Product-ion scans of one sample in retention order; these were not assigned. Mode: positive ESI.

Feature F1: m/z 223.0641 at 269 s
          MZ       I(rel)
=========================
     87.0077           54
     90.8636           30
    108.0861           24
    109.0970           31
    112.0253           24
    117.0929           40
    125.0624           26
    126.0893           29
    137.1195           34
    139.1145           25
    161.8012           40
    161.9732           38
    164.0797           34
    189.0268           32
    190.9997           46
    193.0380           24
    194.1609           30
    202.1031           46
    206.1511           27
    207.0353           27
    209.0134           59
    223.0629          100

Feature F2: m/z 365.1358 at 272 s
          MZ       I(rel)
=========================
     98.0019            9
     99.0575           10
    132.0920           11
    148.1205            9
    169.1290           10
    173.1021           13
    183.1615            9
    193.1235            9
    231.1849           11
    237.1070           10
    245.1414            9
    260.7187           11
    280.1485            9
    287.1899            9
    293.2106           10
    317.1458           10
    332.2315            9
    346.2262            9
    349.1978           16
    363.1757           15
    363.2126           16
    365.1356          100

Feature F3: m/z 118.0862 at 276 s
          MZ       I(rel)
=========================
    117.0715           15
    117.1016            4
    118.0875          100
    118.1236           17

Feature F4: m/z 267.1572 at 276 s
          MZ       I(rel)
=========================
     97.0655           11
     99.0813           13
    111.1119            9
    125.0313           10
    135.0834           10
    135.1158           13
    139.0771           15
    145.1024           10
    153.0921           14
    155.1081           16
    168.1379           12
    181.1334           12
    183.1347           10
    189.1280           11
    191.1344           13
    215.0647           13
    228.1365           12
    231.1337           12
    233.1174           13
    249.1830           12
    263.0833           10
    267.1574          100

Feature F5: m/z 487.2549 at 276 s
          MZ       I(rel)
=========================
    105.0675           69
    109.1012           43
    161.1369           46
    181.1273           47
    182.0791           43
    189.1362           47
    227.1271          100
    243.1225           52
    245.1408           76
    261.1085           82
    281.1629           62
    285.1523           45
    305.1340           45
    357.9579           45
    372.2308           47
    433.2651           75
    453.2443           49
    469.2446           85
    470.2395           58
    471.2573           84
    478.3000           45
    485.2133           48

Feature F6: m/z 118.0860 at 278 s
          MZ       I(rel)
=========================
    115.0541           10
    118.0864          100

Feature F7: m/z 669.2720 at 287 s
          MZ       I(rel)
=========================
    163.0602           23
    169.1019           31
    174.1184           14
    189.1306           23
    195.1065           23
    213.1132           17
    227.1423           26
    261.1094           14
    267.1552           30
    289.1707           15
    293.1596           16
    317.2096           17
    353.1924           23
    425.1154           31
    489.2083           35
    549.2320           17
    559.3433           15
    609.2504           19
    667.3082           22
    667.3260           15
    667.3635           24
    669.2704          100

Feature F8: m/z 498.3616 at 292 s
          MZ       I(rel)
=========================
    111.0364           11
    117.0950           11
    155.1055           15
    163.1456           12
    167.1041           13
    215.1402           18
    225.1863           21
    226.1858           14
    227.1226           15
    251.1219           15
    261.1098          100
    262.1150           17
    263.1734           13
    269.1410           17
    346.1682           13
    435.2665           13
    461.2878           16
    463.3203           37
    479.3326           12
    481.3346           49
    484.2783           12
    498.3605           50

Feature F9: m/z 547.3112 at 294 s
          MZ       I(rel)
=========================
    125.0959           20
    139.0728           20
    171.1009           15
    189.1160           14
    227.1277           38
    233.0797           24
    234.1137           14
    245.1432           14
    285.1453           17
    337.1041          100
    338.1070           13
    339.1096           14
    341.1940           22
    359.2027           20
    373.2129           15
    387.2065           30
    387.2376           14
    512.2916           14
    529.3024           20
    530.3022           16
    545.2739           16
    545.3563           17

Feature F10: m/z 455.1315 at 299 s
          MZ       I(rel)
=========================
     86.0757           14
    101.0179           15
    109.0983           14
    133.1016           23
    143.1051           14
    184.0667           13
    210.1462           18
    238.7814           15
    243.1941           14
    267.1664           15
    269.1733           16
    335.7266           13
    357.2589           13
    417.2705           21
    419.3237           14
    425.0845           53
    436.2546           16
    438.3392           19
    439.2653           22
    447.7975           19
    453.2448           16
    455.1304          100

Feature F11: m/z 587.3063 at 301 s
          MZ       I(rel)
=========================
    114.0605           26
    125.0935           33
    213.1144           63
    221.1885           37
    227.1277           96
    245.1358           58
    254.2533           35
    261.1105           61
    293.2082           35
    307.1879           26
    337.1075           37
    347.1776           45
    383.2038           40
    385.2687           32
    399.1971           55
    401.2153           43
    413.2215           46
    569.2935          100
    570.3003           71
    572.2939           35
    585.2853           28
    585.3317           42

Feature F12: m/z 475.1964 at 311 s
          MZ       I(rel)
=========================
     89.0582           21
    107.0913           13
    117.0909           44
    149.0215           28
    149.0587          100
    150.0625           26
    151.0843           14
    163.0752           72
    193.0843           29
    199.1562           14
    231.1578           13
    237.0729           16
    240.2317           30
    241.2326           18
    261.1183           19
    290.1248           19
    298.1807           13
    331.2015           14
    399.1371           15
    415.1869           14
    429.3334           35
    473.2527           16

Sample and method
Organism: Homo sapiens
Mass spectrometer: maXis
Study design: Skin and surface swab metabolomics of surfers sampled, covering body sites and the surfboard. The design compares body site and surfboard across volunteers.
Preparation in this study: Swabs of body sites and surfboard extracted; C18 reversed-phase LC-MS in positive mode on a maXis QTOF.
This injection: method: C18 reversed phase, positive mode, maXis; material: skin swab: Hand
Dataset: Surferbiome Ireland
